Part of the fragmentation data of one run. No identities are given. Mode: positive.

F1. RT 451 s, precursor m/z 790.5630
184.0730 13
185.0739 3
186.0812 3
195.0420 2
262.2513 5
262.2758 2
264.2662 2
385.2717 21
406.2906 1
406.3108 6
605.5501 40
610.5811 4
610.5992 2
612.6445 2
628.5851 2
628.6215 2
631.6017 1
649.5172 12
649.5500 11
686.4734 3
747.5220 2
790.5685 100

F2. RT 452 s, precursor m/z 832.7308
184.0731 47
185.0755 6
561.4667 4
638.4924 3
772.6105 4
774.6321 100

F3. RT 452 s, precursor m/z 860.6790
184.0730 11
802.6270 100
860.6741 20

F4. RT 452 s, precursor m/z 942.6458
184.0733 12
664.5033 4
748.6202 100
802.6365 4
942.6347 27

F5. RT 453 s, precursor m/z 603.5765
59.0647 8
123.1197 4
464.4473 2
530.4955 15
603.5789 100

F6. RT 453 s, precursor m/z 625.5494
59.0635 36
237.0799 5
311.2224 2
625.5422 100

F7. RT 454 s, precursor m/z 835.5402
184.0741 10
195.0360 18
282.2782 4
620.5983 8
638.6046 50
656.6186 100
777.6360 3
800.6694 4
818.6711 59
835.5477 11

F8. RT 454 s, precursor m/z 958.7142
250.2602 1
262.2536 8
598.5871 9
616.5997 34
634.6163 6
778.6576 17
796.6584 5
796.6904 2
900.6570 3
940.7032 44
958.7065 100

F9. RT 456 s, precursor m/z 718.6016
57.0743 1
159.1180 1
184.0730 18
197.0763 2
237.1605 1
267.2096 1
293.2233 3
311.2333 4
339.2843 3
373.3307 1
385.2641 1
459.3120 12
577.5258 2
577.5903 1
603.5229 6
609.5188 7
609.5408 2
683.5632 6
701.5704 9
701.5942 3
718.6064 100

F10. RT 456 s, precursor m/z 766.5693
129.0719 1
184.0750 1
203.1777 1
264.2658 2
308.3310 2
321.3221 1
361.2726 21
378.2719 1
389.2965 2
406.3055 12
586.5879 2
611.5468 2
625.5009 3
625.5200 6
625.5459 6
625.5826 3
651.5435 3
706.4847 1
707.5007 1
748.5494 2
749.5161 1
766.5656 100

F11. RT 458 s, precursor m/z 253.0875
59.0640 40
116.9691 67
134.9785 7
152.9879 4
195.0360 100
253.0865 17

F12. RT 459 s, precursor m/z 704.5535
184.0670 1
184.0791 4
257.2416 2
279.2679 2
294.3210 5
307.3050 2
313.2747 42
341.3082 10
364.2641 7
392.2971 28
563.5337 22
563.5573 2
704.5524 100

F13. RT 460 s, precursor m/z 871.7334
184.0742 17
813.6812 100
871.7322 12

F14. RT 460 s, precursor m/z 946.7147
264.2697 16
586.5909 14
604.5983 91
622.6100 13
766.6528 33
784.6610 12
886.6223 3
928.7018 100
946.7132 80

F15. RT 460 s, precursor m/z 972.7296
264.2683 12
612.6075 11
630.6143 77
648.6248 12
792.6633 41
810.6748 11
954.7152 100
972.7272 97

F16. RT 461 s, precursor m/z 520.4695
71.0858 4
107.0489 9
107.0546 4
149.0584 23
167.0701 14
167.0929 4
205.1241 4
391.3181 56
391.3409 9
447.3869 100
503.4583 6
520.4678 8

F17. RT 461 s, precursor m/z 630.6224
250.2539 4
252.2650 4
262.2523 87
264.2688 100
280.2717 23
282.2684 28
373.1149 22
612.6049 67
613.5257 7

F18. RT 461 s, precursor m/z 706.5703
313.2698 8
314.2758 11
315.2886 3
495.2610 8
532.6411 6
551.3346 12
565.5505 86
584.3269 6
607.4008 7
706.5653 100

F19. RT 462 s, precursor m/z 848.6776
184.0739 15
707.5939 4
789.6682 5
790.6295 100

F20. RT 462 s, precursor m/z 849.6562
184.0734 20
708.5861 6
708.6223 3
790.6155 4
790.6378 4
790.6750 4
791.6309 100
849.6593 89

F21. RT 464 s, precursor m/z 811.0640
262.2551 5
626.5797 8
627.5846 58
630.6154 10
750.5704 8
751.5775 100
792.6693 17

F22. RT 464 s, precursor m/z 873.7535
184.0732 15
185.0761 4
814.6830 14
815.6873 100

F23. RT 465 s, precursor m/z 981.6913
184.0728 13
787.6642 100
981.6937 22

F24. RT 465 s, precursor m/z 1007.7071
184.0735 12
813.6802 100
1007.7108 21

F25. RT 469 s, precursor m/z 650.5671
263.2494 11
264.2637 43
353.2704 25
632.6252 100
632.6486 67

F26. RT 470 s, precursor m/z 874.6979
184.0737 12
185.0756 3
815.6871 12
816.6807 100

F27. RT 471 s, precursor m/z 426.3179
118.9227 3
136.9309 3
162.9463 15
180.9573 5
184.0666 2
222.0265 3
240.0348 1
262.2529 21
262.2653 5
308.2245 1
417.3113 25
426.3206 100

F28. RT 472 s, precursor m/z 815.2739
125.0003 3
184.0741 100
185.0768 14
796.6730 4

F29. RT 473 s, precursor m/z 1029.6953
652.6019 4
776.5860 10
835.6611 100
1029.6914 16

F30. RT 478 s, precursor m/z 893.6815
184.0735 19
185.0760 3
834.7108 10
835.6042 5
835.7126 59
893.6766 100

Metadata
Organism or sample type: Mus musculus
Method: positive ion mode
Health: control
Material: Kidney
Genotype: db/m control
Project: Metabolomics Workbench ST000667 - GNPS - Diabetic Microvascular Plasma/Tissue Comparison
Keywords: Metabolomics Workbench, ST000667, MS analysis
